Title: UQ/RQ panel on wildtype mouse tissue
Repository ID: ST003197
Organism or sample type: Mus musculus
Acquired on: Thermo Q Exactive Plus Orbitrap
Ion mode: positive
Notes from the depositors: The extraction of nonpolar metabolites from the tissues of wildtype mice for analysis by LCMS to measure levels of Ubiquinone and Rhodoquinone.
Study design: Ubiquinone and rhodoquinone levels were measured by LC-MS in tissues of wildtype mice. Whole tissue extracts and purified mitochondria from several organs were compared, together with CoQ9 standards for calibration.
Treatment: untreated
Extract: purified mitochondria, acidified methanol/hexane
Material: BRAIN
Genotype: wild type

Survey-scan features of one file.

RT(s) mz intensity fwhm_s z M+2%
408 934.592 3.5e4 72 - -
409 608.605 4.9e4 9 1 -
410 636.587 7.6e4 14 - -
410 934.889 3.3e4 17 - -
411 654.607 8.5e4 38 - -
411 609.607 3.2e4 12 - -
412 694.634 1.1e5 41 - -
412 679.478 3.7e4 18 - -
413 608.620 4.8e4 15 - -
413 637.601 3.7e4 32 - -
413 950.824 5.5e4 7 1 -
414 876.718 9.7e4 5 1 -
414 832.652 6.2e4 52 - -
416 695.638 5.1e4 40 - -
417 924.805 1.1e5 9 1 52
417 929.753 6.2e4 8 1 57
418 608.605 3.4e4 10 - -
419 905.759 1.4e5 7 1 -
419 902.825 5.8e4 9 - -
419 945.728 5.0e4 9 1 62
419 923.755 3.6e4 12 - -
419 921.728 1.2e5 10 1 -
419 937.701 3.7e4 9 1 -
419 964.716 3.5e4 12 1 -
420 876.806 6.1e4 7 1 -
421 604.610 3.7e4 58 - -
422 613.615 1.1e5 87 - -
422 869.695 8.5e4 9 1 -
422 686.403 5.5e4 22 - -
422 615.624 5.7e4 2 - -
423 848.777 1.2e5 9 1 -
423 853.728 1.1e5 9 1 19
423 749.539 3.2e4 10 - -
424 827.709 4.2e4 11 - -
425 822.773 4.5e4 7 1 -
425 828.702 3.3e4 24 - -
426 623.504 3.7e4 18 - -
428 834.592 3.3e4 9 - -
428 836.566 3.3e4 6 - -
430 610.587 1.3e5 7 - -
436 730.426 4.4e4 65 - -
436 618.629 3.8e4 42 - -
437 623.504 4.8e4 8 - -
437 835.580 4.7e4 28 - -
437 730.565 4.2e4 44 - -
437 926.825 3.9e4 13 1 -
437 836.561 3.3e4 6 - -
440 652.631 4.4e4 41 - -
440 639.610 1.3e5 41 - -
440 664.625 8.7e4 41 1 -
440 686.401 6.1e4 21 1 -
440 624.599 4.3e4 45 1 29
440 922.727 3.8e4 16 - -
441 682.634 7.4e4 44 1 -
442 610.613 7.6e4 6 - -
443 686.394 4.2e4 6 - -
445 730.555 3.8e4 4 - -
446 834.611 4.3e4 38 - -
449 879.634 1.2e5 26 1 -
449 756.557 3.6e4 33 - -
449 750.534 3.6e4 5 1 -
453 667.643 1.3e5 28 - -
453 753.517 3.6e4 39 - -
455 902.824 9.0e4 10 1 -
456 907.781 7.6e4 10 1 16
456 835.587 3.7e4 15 - -
457 863.521 4.3e4 31 - -
457 923.756 7.4e4 11 1 30
457 904.838 3.8e4 14 1 -
458 897.731 1.1e5 10 1 28
458 686.391 5.1e4 2 - -
459 876.804 1.2e5 11 1 -
459 881.766 1.0e5 10 1 24
459 820.437 3.6e4 34 - -
461 817.470 3.3e4 7 - -
462 686.403 4.8e4 7 1 -
464 855.742 8.3e4 10 1 18
464 878.818 3.9e4 16 - -
465 850.802 7.5e4 11 1 -
465 871.717 5.5e4 12 1 -
470 832.650 4.8e4 9 - -
473 730.564 4.7e4 37 - -
473 631.640 4.2e4 2 - -
473 730.422 3.9e4 9 - -
473 611.632 3.8e4 9 - -
473 835.590 3.4e4 9 - -
473 811.589 3.2e4 44 - -
475 817.467 3.5e4 6 - -
477 686.393 5.0e4 14 - -
477 730.433 4.0e4 6 - -
477 879.597 3.7e4 4 - -
478 879.607 3.4e4 7 - -
481 686.404 5.4e4 11 - -
481 679.485 3.8e4 90 - -
481 638.647 3.5e4 27 - -
481 921.724 3.3e4 16 1 -
481 835.606 3.8e4 26 - -
482 832.649 4.3e4 18 - -
482 611.632 4.0e4 2 - -
482 817.467 3.8e4 1 - -
483 611.619 3.5e4 4 - -
483 893.700 3.4e4 29 - -
484 921.725 3.2e4 4 - -
484 730.555 4.2e4 2 - -
484 604.609 3.3e4 10 - -
484 753.524 3.3e4 8 - -
485 686.399 4.6e4 3 - -
485 730.432 4.0e4 3 - -
485 836.585 3.1e4 1 - -
485 611.632 3.8e4 3 - -
486 626.668 4.0e4 16 - -
486 610.628 8.7e4 43 - -
486 686.395 4.9e4 4 1 -
486 817.442 3.7e4 2 - -
486 811.593 3.4e4 2 - -
486 645.495 3.2e4 14 - -
486 631.641 3.8e4 2 - -
487 686.405 4.7e4 2 - -
488 774.582 3.2e4 7 - -
488 863.520 3.8e4 18 - -
488 635.464 4.0e4 171 - -
489 611.634 3.7e4 2 - -
490 835.615 3.2e4 7 - -
490 753.523 3.7e4 3 - -
490 893.697 3.3e4 7 - -
491 611.634 3.9e4 1 - -
491 848.646 3.4e4 27 - -
492 756.558 3.7e4 29 - -
492 686.398 5.9e4 9 - -
492 631.624 3.8e4 57 - -
492 804.608 3.7e4 121 1 -
492 798.537 3.5e4 7 - -
493 614.483 3.7e4 12 - -
493 811.598 4.0e4 2 - -
494 730.423 4.8e4 9 - -
494 611.633 3.7e4 3 - -
494 753.522 3.2e4 5 - -
495 730.564 4.5e4 9 - -
495 737.553 3.2e4 9 - -
497 820.443 4.9e4 35 - -
497 891.652 3.5e4 17 - -
497 686.542 3.2e4 1 1 -
497 730.423 4.4e4 3 - -
497 879.610 3.5e4 26 - -
497 610.629 9.1e4 19 - -
497 817.467 4.4e4 14 - -
497 835.608 3.5e4 2 - -
498 859.409 3.2e4 64 - -
499 611.633 3.6e4 2 - -
499 835.624 3.1e4 6 - -
500 730.434 3.8e4 3 - -
500 893.694 3.4e4 4 - -
500 848.647 3.3e4 10 - -
502 730.565 4.7e4 9 - -
502 911.266 4.0e4 13 - -
502 686.402 5.1e4 4 - -
502 638.645 3.7e4 12 - -
503 910.261 9.7e4 14 - -
503 832.650 4.3e4 11 - -
503 666.633 3.3e4 2 - -
503 730.424 4.5e4 8 - -
504 835.613 3.7e4 1 - -
504 753.520 3.6e4 20 - -
504 880.610 3.3e4 7 1 -
505 863.519 3.5e4 12 - -
505 762.602 3.8e4 127 - -
505 834.497 5.3e4 21 - -
506 614.485 3.5e4 21 - -
506 894.464 3.5e4 43 - -
506 769.556 3.4e4 77 - -
506 817.467 4.6e4 13 - -
506 730.435 3.7e4 2 - -
506 686.543 3.5e4 2 1 -
506 638.641 3.3e4 4 - -
506 848.642 3.3e4 4 - -
506 737.552 3.2e4 25 - -
506 611.618 3.6e4 3 - -
507 811.592 3.9e4 26 - -
507 638.618 3.4e4 2 - -
507 832.597 3.4e4 1 - -
507 610.615 7.2e4 1 - -
507 601.456 3.2e4 3 - -
507 835.621 3.3e4 2 - -
508 610.629 8.6e4 1 - -
508 893.700 3.5e4 6 - -
508 642.512 4.2e4 157 1 -
509 730.564 4.7e4 19 - -
509 625.393 3.7e4 62 - -
509 638.641 3.3e4 2 - -
509 926.772 3.1e4 14 - -
509 686.542 3.2e4 3 - -
510 834.499 5.5e4 4 - -
510 730.424 4.3e4 1 - -
510 834.649 3.2e4 11 - -
510 610.630 8.9e4 3 1 -
510 686.406 5.4e4 2 - -
510 669.427 3.5e4 80 - -
510 638.619 3.4e4 3 - -
510 921.728 4.0e4 6 1 -
510 679.484 3.9e4 64 - -
